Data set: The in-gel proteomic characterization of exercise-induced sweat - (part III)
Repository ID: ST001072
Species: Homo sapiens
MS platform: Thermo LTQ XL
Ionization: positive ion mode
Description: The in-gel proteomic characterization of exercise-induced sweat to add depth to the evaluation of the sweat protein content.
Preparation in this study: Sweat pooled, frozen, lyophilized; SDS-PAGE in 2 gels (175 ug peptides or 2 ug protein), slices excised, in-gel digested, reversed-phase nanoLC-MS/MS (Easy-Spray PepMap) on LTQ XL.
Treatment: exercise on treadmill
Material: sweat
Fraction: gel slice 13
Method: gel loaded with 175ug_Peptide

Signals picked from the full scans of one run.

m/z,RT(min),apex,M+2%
500.062,23.05,1.6e4,-
554.919,23.05,1.5e4,-
486.958,23.05,1.5e4,-
459.036,23.19,1.8e5,-
692.409,23.19,1.2e5,-
708.140,23.19,1.0e5,-
466.999,23.19,9.6e4,-
495.952,23.19,3.2e4,-
708.973,23.19,2.2e4,-
486.044,23.19,1.6e4,-
484.067,23.33,4.5e5,18
903.017,23.33,4.8e4,-
423.065,23.33,2.8e4,-
879.088,23.33,2.2e4,-
443.067,23.33,2.0e4,-
443.017,23.33,1.7e4,-
437.054,23.48,8.6e4,-
443.056,23.48,7.4e4,29
443.052,23.48,4.9e4,-
686.158,23.48,4.5e4,-
1356.558,23.48,4.1e4,-
498.936,23.48,2.7e4,-
815.105,23.48,2.5e4,-
443.010,23.48,2.3e4,-
506.050,23.48,2.1e4,-
377.944,23.48,1.7e4,-
480.970,23.48,1.7e4,-
610.954,23.48,1.6e4,-
572.946,23.48,1.5e4,-
923.023,23.63,4.5e4,-
532.937,23.63,4.0e4,-
942.054,23.63,3.6e4,-
461.032,23.63,3.3e4,-
548.902,23.63,3.3e4,-
918.989,23.63,3.2e4,-
528.018,23.63,3.1e4,-
929.040,23.63,3.0e4,-
931.970,23.63,3.0e4,-
443.071,23.63,2.8e4,-
574.002,23.63,2.6e4,-
